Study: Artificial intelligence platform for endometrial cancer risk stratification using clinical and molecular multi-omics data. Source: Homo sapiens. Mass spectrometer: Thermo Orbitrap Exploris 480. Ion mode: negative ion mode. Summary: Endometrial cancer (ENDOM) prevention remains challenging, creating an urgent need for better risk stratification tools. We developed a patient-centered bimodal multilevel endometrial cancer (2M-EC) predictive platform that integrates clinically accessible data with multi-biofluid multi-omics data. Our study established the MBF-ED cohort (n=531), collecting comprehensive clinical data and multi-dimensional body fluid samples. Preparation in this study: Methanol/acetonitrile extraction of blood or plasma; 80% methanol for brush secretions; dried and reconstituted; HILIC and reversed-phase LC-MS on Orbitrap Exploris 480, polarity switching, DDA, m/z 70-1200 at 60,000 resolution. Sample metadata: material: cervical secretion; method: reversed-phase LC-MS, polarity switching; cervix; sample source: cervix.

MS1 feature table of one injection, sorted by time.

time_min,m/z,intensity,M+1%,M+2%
10.29,479.320,1.5e6,30,-
10.29,249.077,3.1e5,-,-
10.29,429.374,2.2e5,-,-
10.30,841.537,1.5e6,45,-
10.30,490.321,4.3e5,-,-
10.30,838.559,4.1e5,45,-
10.30,439.379,2.2e5,-,-
10.31,712.490,3.2e5,56,-
10.31,87.617,2.5e5,-,-
10.32,835.534,1.2e6,-,-
10.32,738.508,9.1e5,35,-
10.32,379.322,2.6e5,-,-
10.33,472.346,9.6e5,23,-
10.33,425.363,9.1e5,-,-
10.33,351.327,6.7e5,-,-
10.33,899.612,4.0e5,56,-
10.33,867.510,4.0e5,-,-
10.33,394.270,2.6e5,-,-
10.33,139.010,2.5e5,-,-
10.34,661.439,5.0e5,55,-
10.34,235.101,3.6e5,-,-
10.34,498.362,2.4e5,-,-
10.36,701.511,6.7e5,64,-
10.36,836.538,6.6e5,-,-
10.36,87.617,3.2e5,-,-
10.37,325.311,2.4e6,21,-
10.37,446.331,8.7e5,23,-
10.37,423.420,7.9e5,29,-
10.37,283.256,5.3e5,-,-
10.37,158.967,4.4e5,-,-
10.37,726.544,3.4e5,-,-
10.37,571.497,2.8e5,-,-
10.37,457.309,2.7e5,-,-
10.37,213.969,2.4e5,-,-
10.38,598.516,2.5e6,42,7
10.38,791.514,4.4e5,74,-
10.38,875.528,3.8e5,-,-
10.39,1085.659,2.6e5,-,-
10.39,837.542,2.2e5,-,-
10.40,746.512,1.9e6,-,-
